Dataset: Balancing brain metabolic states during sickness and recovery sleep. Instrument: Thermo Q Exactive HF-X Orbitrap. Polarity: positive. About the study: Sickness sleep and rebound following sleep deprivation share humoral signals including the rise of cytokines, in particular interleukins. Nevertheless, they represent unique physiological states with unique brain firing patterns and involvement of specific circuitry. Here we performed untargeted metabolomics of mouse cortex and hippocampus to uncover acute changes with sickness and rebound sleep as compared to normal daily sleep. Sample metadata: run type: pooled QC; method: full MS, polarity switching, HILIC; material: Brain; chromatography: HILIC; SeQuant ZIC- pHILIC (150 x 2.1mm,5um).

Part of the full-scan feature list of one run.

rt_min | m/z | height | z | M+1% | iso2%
12.54 | 135.102 | 2.6e6 | - | - | -
12.57 | 132.102 | 2.6e6 | - | - | -
12.57 | 124.087 | 2.0e6 | - | - | -
12.57 | 176.967 | 1.4e6 | - | - | -
12.57 | 193.993 | 5.7e5 | - | - | -
12.57 | 212.089 | 5.2e5 | - | - | -
12.57 | 212.069 | 3.5e5 | - | - | -
12.57 | 352.879 | 3.2e5 | - | - | -
12.59 | 104.071 | 5.2e6 | - | - | -
12.59 | 194.084 | 4.1e6 | - | - | -
12.59 | 191.139 | 8.1e5 | - | - | -
12.61 | 122.081 | 2.9e6 | - | - | -
12.61 | 176.991 | 6.8e5 | - | - | -
12.67 | 212.089 | 4.7e5 | - | - | -
12.69 | 176.968 | 1.0e6 | - | - | -
12.72 | 322.077 | 4.4e6 | 1 | 11 | -
12.72 | 133.097 | 6.5e5 | - | - | -
12.72 | 116.071 | 5.7e5 | - | - | -
12.72 | 304.066 | 3.9e5 | - | - | -
12.74 | 194.084 | 4.2e6 | - | - | -
12.74 | 198.953 | 2.8e6 | - | - | -
12.74 | 176.991 | 7.0e5 | - | - | -
12.74 | 352.923 | 6.2e5 | - | - | -
12.74 | 212.090 | 5.5e5 | - | - | -
12.76 | 124.087 | 2.1e6 | - | - | -
12.78 | 161.128 | 4.4e6 | - | - | -
12.80 | 98.984 | 1.8e6 | - | - | -
12.82 | 132.102 | 2.2e6 | - | - | -
12.82 | 176.990 | 9.6e5 | - | - | -
12.82 | 212.120 | 3.7e5 | - | - | -
12.84 | 195.123 | 3.5e5 | - | - | -
12.84 | 213.095 | 3.5e5 | - | - | -
12.85 | 84.081 | 3.1e5 | - | - | -
12.87 | 144.102 | 2.1e6 | 1 | 8 | -
12.87 | 72.081 | 4.9e5 | - | - | -
12.89 | 123.594 | 7.4e5 | - | - | -
12.89 | 712.848 | 2.7e5 | - | - | -
12.91 | 119.085 | 3.3e5 | - | - | -
12.91 | 513.056 | 2.6e5 | - | - | -
12.97 | 137.071 | 3.9e6 | 1 | 7 | -
12.99 | 122.081 | 2.9e6 | - | - | -
12.99 | 178.975 | 1.5e6 | - | - | -
12.99 | 176.967 | 1.0e6 | - | - | -
13.00 | 255.097 | 3.3e5 | - | - | -
13.06 | 95.997 | 2.8e5 | - | - | -
13.08 | 176.952 | 8.9e5 | - | - | -
13.08 | 336.915 | 4.4e5 | - | - | -
13.08 | 212.070 | 3.8e5 | - | - | -
13.08 | 352.882 | 3.3e5 | - | - | -
13.08 | 193.976 | 3.2e5 | - | - | -
13.10 | 104.071 | 4.8e6 | - | - | -
13.10 | 135.102 | 2.8e6 | - | - | -
13.19 | 217.998 | 6.1e6 | - | - | -
13.19 | 122.081 | 2.9e6 | - | - | -
13.19 | 154.086 | 4.7e5 | - | - | -
13.21 | 176.967 | 9.9e5 | - | - | -
13.21 | 176.990 | 8.2e5 | - | - | -
13.21 | 212.089 | 4.7e5 | - | - | -
13.21 | 193.993 | 3.9e5 | - | - | -
13.21 | 232.165 | 3.8e5 | - | - | -
13.21 | 176.978 | 3.6e5 | - | - | -
13.23 | 135.102 | 2.4e6 | - | - | -
13.25 | 158.961 | 4.1e6 | - | - | -
13.25 | 352.923 | 5.6e5 | - | - | -
13.25 | 194.019 | 3.1e5 | - | - | -
13.25 | 352.988 | 3.0e5 | - | - | -
13.27 | 122.081 | 3.0e6 | - | - | -
13.27 | 114.066 | 2.4e6 | - | - | -
13.29 | 124.097 | 2.1e6 | 1 | 6 | -
13.30 | 352.948 | 5.0e5 | - | - | -
13.32 | 536.884 | 6.7e5 | - | - | -
13.34 | 198.953 | 3.5e6 | - | - | -
13.34 | 176.952 | 9.0e5 | - | - | -
13.34 | 137.060 | 5.4e5 | - | - | -
13.34 | 212.070 | 3.6e5 | - | - | -
13.34 | 352.881 | 3.4e5 | - | - | -
13.34 | 193.976 | 3.1e5 | - | - | -
13.40 | 135.102 | 2.7e6 | - | - | -
13.40 | 130.086 | 2.0e6 | - | - | -
13.40 | 176.967 | 1.0e6 | - | - | -
13.42 | 194.084 | 4.5e6 | - | - | -
13.42 | 213.095 | 3.7e5 | - | - | -
13.44 | 132.102 | 2.5e6 | - | - | -
13.44 | 176.990 | 8.3e5 | - | - | -
13.45 | 171.113 | 2.9e6 | - | - | -
13.45 | 352.989 | 2.7e5 | - | - | -
13.47 | 675.004 | 7.5e5 | - | - | -
13.47 | 252.163 | 3.1e5 | - | - | -
13.49 | 104.071 | 5.9e6 | - | - | -
13.49 | 130.086 | 4.3e6 | 1 | 5 | -
13.49 | 122.081 | 3.1e6 | - | - | -
13.49 | 499.040 | 2.2e6 | 1 | 9 | -
13.49 | 176.991 | 6.5e5 | - | - | -
13.49 | 850.968 | 4.2e5 | - | - | -
13.51 | 155.127 | 3.9e6 | - | - | -
13.51 | 84.081 | 1.8e6 | 1 | 5 | -
13.51 | 176.952 | 7.8e5 | - | - | -
13.51 | 90.095 | 6.3e5 | - | - | -
13.51 | 212.070 | 3.6e5 | - | - | -
13.53 | 137.103 | 1.2e6 | - | - | -
13.53 | 323.076 | 5.0e5 | - | - | -
13.55 | 507.054 | 8.2e5 | - | - | -
13.55 | 683.018 | 2.7e5 | - | - | -
13.55 | 858.981 | 2.7e5 | - | - | -
13.55 | 352.881 | 2.6e5 | - | - | -
13.57 | 176.966 | 8.4e5 | - | - | -
13.58 | 176.990 | 7.5e5 | - | - | -
13.60 | 194.084 | 4.5e6 | - | - | -
13.60 | 171.113 | 2.9e6 | - | - | -
13.60 | 124.087 | 1.9e6 | - | - | -
13.60 | 212.090 | 4.7e5 | - | - | -
13.60 | 212.120 | 3.9e5 | - | - | -
13.64 | 176.991 | 7.4e5 | - | - | -
13.66 | 122.081 | 2.8e6 | 1 | 5 | -
13.68 | 122.076 | 3.9e5 | - | - | -
13.70 | 135.102 | 2.5e6 | - | - | -
13.70 | 130.590 | 5.2e5 | - | - | -
13.70 | 260.171 | 3.2e5 | - | - | -
13.70 | 193.976 | 3.1e5 | - | - | -
13.70 | 614.816 | 2.9e5 | - | - | -
13.72 | 122.081 | 3.0e6 | - | - | -
13.72 | 433.896 | 2.7e6 | - | - | -
13.72 | 768.797 | 1.3e6 | - | - | -
13.72 | 274.959 | 1.3e6 | - | - | -
13.72 | 176.952 | 8.6e5 | - | - | -
13.72 | 212.089 | 5.1e5 | - | - | -
13.72 | 609.860 | 4.1e5 | - | - | -
13.72 | 212.070 | 3.7e5 | - | - | -
13.72 | 673.795 | 2.6e5 | - | - | -
13.73 | 592.834 | 3.2e6 | - | - | -
13.73 | 176.967 | 9.9e5 | - | - | -
13.73 | 944.761 | 5.1e5 | - | - | -
13.73 | 434.891 | 4.7e5 | - | - | -
13.73 | 193.993 | 3.8e5 | - | - | -
13.73 | 593.828 | 3.6e5 | - | - | -
13.75 | 158.961 | 4.0e6 | - | - | -
13.75 | 417.865 | 1.4e6 | - | - | -
13.77 | 98.984 | 1.5e6 | - | - | -
13.77 | 185.127 | 9.2e5 | - | - | -
13.79 | 176.990 | 7.8e5 | - | - | -
13.83 | 176.967 | 7.4e5 | - | - | -
13.85 | 513.863 | 3.3e6 | - | - | -
13.85 | 135.102 | 2.5e6 | - | - | -
13.85 | 354.925 | 1.3e6 | - | - | -
13.85 | 848.763 | 8.8e5 | - | - | -
13.85 | 689.826 | 8.6e5 | - | - | -
13.85 | 672.800 | 6.1e5 | - | - | -
13.85 | 496.836 | 4.0e5 | - | - | -
13.85 | 518.818 | 2.8e5 | - | - | -
13.88 | 160.076 | 1.7e6 | 1 | 11 | -
13.88 | 98.984 | 1.5e6 | - | - | -
13.88 | 177.102 | 5.7e5 | - | - | -
13.90 | 132.102 | 2.2e6 | - | - | -
13.90 | 114.066 | 2.0e6 | - | - | -
13.90 | 176.991 | 6.0e5 | - | - | -
13.94 | 176.952 | 8.4e5 | - | - | -
13.94 | 352.947 | 4.2e5 | - | - | -
13.94 | 212.070 | 3.8e5 | - | - | -
13.94 | 352.880 | 3.1e5 | - | - | -
13.94 | 193.976 | 3.1e5 | - | - | -
13.96 | 184.124 | 1.2e6 | - | - | -
13.96 | 86.060 | 1.2e6 | - | - | -
13.96 | 176.116 | 4.6e5 | - | - | -
13.96 | 158.092 | 3.5e5 | - | - | -
13.98 | 135.101 | 2.4e6 | - | - | -
13.98 | 124.097 | 2.2e6 | - | - | -
13.98 | 184.130 | 5.7e5 | 1 | 13 | -
13.98 | 130.097 | 3.5e5 | - | - | -
14.00 | 98.984 | 1.4e6 | - | - | -
14.03 | 352.988 | 3.2e5 | - | - | -
14.05 | 176.990 | 8.0e5 | - | - | -
14.05 | 212.119 | 3.6e5 | - | - | -
14.07 | 104.071 | 5.1e6 | - | - | -
14.07 | 122.081 | 3.0e6 | - | - | -
14.07 | 132.102 | 2.4e6 | - | - | -
14.07 | 212.090 | 4.6e5 | - | - | -
14.07 | 352.924 | 4.6e5 | - | - | -
14.07 | 189.134 | 2.7e5 | - | - | -
14.09 | 86.060 | 1.1e6 | - | - | -
14.09 | 176.967 | 8.6e5 | - | - | -
14.09 | 193.993 | 3.5e5 | - | - | -
14.11 | 212.070 | 4.0e5 | - | - | -
14.13 | 176.952 | 8.4e5 | - | - | -
14.20 | 728.806 | 9.7e5 | - | - | -
14.20 | 726.830 | 4.8e5 | - | - | -
14.20 | 352.990 | 3.2e5 | - | - | -
14.22 | 132.102 | 2.1e6 | - | - | -
14.28 | 176.989 | 6.2e5 | - | - | -
14.30 | 104.070 | 4.7e6 | - | - | -
14.32 | 176.990 | 7.9e5 | - | - | -
14.32 | 212.089 | 4.4e5 | - | - | -
14.33 | 124.097 | 2.1e6 | - | - | -
14.33 | 352.947 | 4.4e5 | - | - | -
14.33 | 212.100 | 3.8e5 | - | - | -
14.35 | 217.998 | 4.6e6 | - | - | -
14.35 | 176.978 | 2.9e5 | - | - | -
14.39 | 176.989 | 6.1e5 | - | - | -
14.41 | 904.770 | 7.6e5 | - | - | -
14.43 | 171.113 | 2.4e6 | - | - | -
14.45 | 104.070 | 4.8e6 | - | - | -
14.45 | 122.081 | 3.0e6 | - | - | -
14.45 | 135.101 | 2.6e6 | - | - | -
14.45 | 132.102 | 2.4e6 | - | - | -
14.47 | 176.976 | 8.6e5 | - | - | -
14.47 | 352.947 | 4.5e5 | - | - | -
14.48 | 158.961 | 3.9e6 | - | - | -
14.48 | 130.050 | 2.0e6 | - | - | -
14.48 | 98.984 | 1.5e6 | - | - | -
14.48 | 176.953 | 8.6e5 | - | - | -
14.48 | 352.882 | 3.5e5 | - | - | -
14.50 | 352.923 | 5.9e5 | - | - | -
14.50 | 176.992 | 3.3e5 | - | - | -
14.50 | 712.848 | 3.1e5 | - | - | -
14.50 | 193.975 | 2.9e5 | - | - | -
14.52 | 176.951 | 6.0e5 | - | - | -
14.52 | 240.142 | 3.4e5 | - | - | -
14.54 | 86.060 | 9.9e5 | - | - | -
14.54 | 176.990 | 8.0e5 | - | - | -
14.58 | 176.967 | 1.0e6 | - | - | -
14.60 | 98.984 | 1.4e6 | - | - | -
14.65 | 135.101 | 2.4e6 | - | - | -
14.65 | 124.097 | 2.2e6 | - | - | -
14.65 | 352.948 | 4.3e5 | - | - | -
14.65 | 194.003 | 3.3e5 | - | - | -
14.67 | 176.965 | 4.4e5 | - | - | -
14.69 | 217.998 | 4.9e6 | - | - | -
14.71 | 104.070 | 5.0e6 | - | - | -
14.71 | 176.953 | 8.0e5 | - | - | -
14.71 | 352.882 | 3.2e5 | - | - | -
14.75 | 98.984 | 1.5e6 | - | - | -
14.77 | 394.891 | 8.6e5 | - | - | -
14.77 | 176.967 | 7.5e5 | - | - | -
14.77 | 176.951 | 6.9e5 | - | - | -
14.78 | 114.066 | 1.9e6 | - | - | -
14.78 | 212.089 | 4.2e5 | - | - | -
14.78 | 212.120 | 3.8e5 | - | - | -
14.78 | 193.993 | 3.2e5 | - | - | -
14.78 | 194.019 | 3.0e5 | - | - | -
14.80 | 352.922 | 5.0e5 | - | - | -
14.82 | 176.953 | 8.4e5 | - | - | -
14.84 | 104.071 | 4.8e6 | - | - | -
14.84 | 217.998 | 3.8e6 | - | - | -
14.84 | 98.984 | 1.3e6 | - | - | -
14.88 | 193.134 | 3.4e5 | - | - | -
14.90 | 194.084 | 4.1e6 | - | - | -
14.90 | 135.101 | 2.4e6 | - | - | -
14.90 | 124.087 | 1.3e6 | - | - | -
14.90 | 212.121 | 3.3e5 | - | - | -
14.97 | 176.990 | 8.2e5 | - | - | -
14.99 | 124.087 | 1.1e6 | - | - | -
14.99 | 352.987 | 3.3e5 | - | - | -
15.01 | 132.102 | 2.3e6 | - | - | -
15.03 | 212.070 | 3.8e5 | - | - | -
15.05 | 104.071 | 5.4e6 | - | - | -
15.05 | 217.998 | 4.5e6 | - | - | -
15.05 | 122.081 | 3.3e6 | - | - | -
15.05 | 135.102 | 2.7e6 | - | - | -
15.08 | 98.984 | 1.5e6 | - | - | -
15.08 | 176.967 | 8.7e5 | - | - | -
15.10 | 212.089 | 4.8e5 | - | - | -
15.10 | 193.993 | 3.7e5 | - | - | -
15.12 | 176.967 | 9.1e5 | - | - | -
15.12 | 352.923 | 4.9e5 | - | - | -
15.16 | 135.101 | 2.4e6 | - | - | -
15.16 | 132.102 | 1.9e6 | - | - | -
15.18 | 411.917 | 4.4e5 | - | - | -
15.18 | 212.120 | 3.8e5 | - | - | -
15.23 | 176.952 | 7.5e5 | - | - | -
15.23 | 176.989 | 4.7e5 | - | - | -
15.27 | 104.071 | 4.6e6 | - | - | -
15.27 | 212.101 | 4.3e5 | - | - | -
15.29 | 254.948 | 4.7e5 | - | - | -
15.29 | 176.978 | 3.0e5 | - | - | -
15.31 | 124.097 | 2.1e6 | - | - | -
15.31 | 130.050 | 1.7e6 | - | - | -
15.35 | 132.102 | 2.3e6 | - | - | -
15.35 | 135.101 | 2.3e6 | - | - | -
15.37 | 214.927 | 4.7e5 | - | - | -
15.37 | 212.090 | 3.9e5 | - | - | -
15.37 | 236.938 | 3.6e5 | - | - | -
15.37 | 193.993 | 2.8e5 | - | - | -
15.38 | 352.884 | 2.6e5 | - | - | -
15.44 | 176.990 | 7.9e5 | - | - | -
15.46 | 212.121 | 3.5e5 | - | - | -
15.46 | 352.991 | 3.1e5 | - | - | -
15.46 | 194.021 | 2.6e5 | - | - | -
15.48 | 552.844 | 2.1e6 | - | - | -
15.48 | 176.953 | 7.0e5 | - | - | -
15.48 | 552.857 | 5.9e5 | - | - | -
15.50 | 132.102 | 2.2e6 | - | - | -
15.53 | 352.924 | 4.7e5 | - | - | -
15.53 | 352.923 | 4.5e5 | - | - | -
15.55 | 176.967 | 7.5e5 | - | - | -
15.55 | 212.090 | 4.5e5 | - | - | -
15.55 | 193.993 | 3.1e5 | - | - | -
15.57 | 217.998 | 4.5e6 | - | - | -
15.57 | 135.101 | 2.4e6 | - | - | -
15.57 | 86.060 | 1.3e6 | - | - | -
15.59 | 104.071 | 5.1e6 | - | - | -
15.59 | 122.081 | 3.0e6 | - | - | -
15.59 | 144.982 | 1.8e6 | - | - | -
15.59 | 176.967 | 8.2e5 | - | - | -
15.59 | 176.951 | 7.2e5 | - | - | -
15.59 | 253.964 | 2.6e5 | - | - | -
15.61 | 194.084 | 4.5e6 | - | - | -
15.61 | 176.990 | 7.2e5 | - | - | -
15.65 | 135.101 | 2.6e6 | - | - | -
15.65 | 352.948 | 3.3e5 | - | - | -
15.67 | 352.925 | 3.7e5 | - | - | -
15.70 | 726.845 | 1.5e6 | - | - | -
15.70 | 902.809 | 6.0e5 | - | - | -
15.70 | 176.976 | 5.9e5 | - | - | -
15.70 | 212.090 | 4.5e5 | - | - | -
15.70 | 176.978 | 3.0e5 | - | - | -
15.70 | 750.789 | 3.0e5 | - | - | -
15.70 | 194.003 | 2.5e5 | - | - | -
15.72 | 550.880 | 4.6e6 | 1 | 4 | 3
15.72 | 574.826 | 5.2e5 | - | - | -
15.72 | 396.886 | 2.7e5 | - | - | -
15.74 | 132.102 | 2.2e6 | - | - | -
15.74 | 748.827 | 1.2e6 | - | - | -
15.74 | 924.791 | 4.8e5 | - | - | -
15.74 | 596.808 | 4.1e5 | - | - | -
15.74 | 946.772 | 3.9e5 | - | - | -
15.74 | 416.873 | 2.6e5 | - | - | -
15.76 | 572.862 | 3.6e6 | 1 | 4 | 2
15.76 | 770.808 | 1.1e6 | - | - | -
15.76 | 438.855 | 3.3e5 | - | - | -
15.76 | 968.753 | 2.6e5 | - | - | -
15.78 | 594.844 | 2.6e6 | - | - | -
15.78 | 616.826 | 1.9e6 | - | - | -
15.78 | 792.790 | 1.0e6 | - | - | -
15.78 | 814.773 | 7.9e5 | - | - | -
15.78 | 202.924 | 3.9e5 | - | - | -
15.80 | 418.880 | 4.6e6 | - | - | -
15.80 | 440.862 | 3.5e6 | - | - | -
15.80 | 638.808 | 1.7e6 | - | - | -
15.80 | 660.790 | 1.3e6 | - | - | -
15.80 | 836.754 | 6.4e5 | - | - | -
15.80 | 858.736 | 5.3e5 | - | - | -
15.80 | 880.718 | 4.9e5 | - | - | -
15.80 | 116.082 | 3.0e5 | - | - | -
15.82 | 462.844 | 3.4e6 | - | - | -
15.82 | 484.826 | 1.4e6 | - | - | -
15.82 | 682.772 | 1.3e6 | - | - | -
15.82 | 546.827 | 9.1e5 | - | - | -
15.82 | 704.754 | 4.0e5 | - | - | -
15.82 | 766.754 | 3.7e5 | - | - | -
15.82 | 902.700 | 3.7e5 | - | - | -
15.83 | 264.899 | 6.0e6 | - | - | -
15.83 | 506.808 | 6.5e5 | - | - | -
15.83 | 348.881 | 5.8e5 | - | - | -
15.83 | 590.791 | 5.8e5 | - | - | -
15.83 | 568.809 | 5.1e5 | - | - | -
15.83 | 630.809 | 4.2e5 | - | - | -
15.83 | 612.772 | 3.1e5 | - | - | -
15.83 | 674.773 | 2.8e5 | - | - | -
15.83 | 652.791 | 2.8e5 | - | - | -
15.85 | 286.881 | 4.1e6 | - | - | -
15.85 | 326.873 | 2.6e6 | - | - | -
15.85 | 392.845 | 2.2e6 | - | - | -
15.85 | 410.881 | 6.8e5 | - | - | -
15.85 | 494.863 | 5.7e5 | - | - | -
15.85 | 696.755 | 4.7e5 | - | - | -
15.85 | 622.810 | 4.4e5 | - | - | -
15.85 | 516.845 | 4.1e5 | - | - | -
15.85 | 432.863 | 3.4e5 | - | - | -
15.85 | 736.773 | 3.3e5 | - | - | -
15.85 | 662.828 | 2.9e5 | - | - | -
15.87 | 432.837 | 1.2e6 | - | - | -
15.87 | 370.863 | 6.5e5 | - | - | -
15.87 | 560.809 | 5.9e5 | - | - | -
15.87 | 666.774 | 5.6e5 | - | - | -
15.87 | 684.810 | 5.6e5 | - | - | -
15.87 | 644.791 | 5.2e5 | - | - | -
15.87 | 578.846 | 5.2e5 | - | - | -
15.87 | 538.827 | 5.0e5 | - | - | -
15.87 | 600.828 | 4.4e5 | - | - | -
15.87 | 476.827 | 4.4e5 | - | - | -
15.87 | 604.773 | 4.1e5 | - | - | -
15.87 | 582.791 | 4.0e5 | - | - | -
15.87 | 538.802 | 4.0e5 | - | - | -
15.87 | 454.845 | 3.9e5 | - | - | -
15.87 | 706.792 | 3.6e5 | - | - | -
15.87 | 790.774 | 3.3e5 | - | - | -
15.87 | 419.845 | 2.8e5 | - | - | -
15.89 | 768.792 | 3.3e5 | - | - | -
15.89 | 689.828 | 3.2e5 | - | - | -
15.89 | 669.819 | 3.0e5 | - | - | -
15.91 | 128.965 | 1.0e6 | - | - | -
15.91 | 261.961 | 8.0e5 | - | - | -
15.91 | 688.756 | 3.8e5 | - | - | -
15.91 | 128.948 | 3.4e5 | - | - | -
15.91 | 516.820 | 2.8e5 | - | - | -
15.91 | 722.801 | 2.6e5 | - | - | -
15.91 | 784.802 | 2.5e5 | - | - | -
15.93 | 128.950 | 6.6e5 | - | - | -
15.93 | 658.828 | 3.3e5 | - | - | -
15.93 | 795.793 | 3.1e5 | - | - | -
15.93 | 472.827 | 2.9e5 | - | - | -
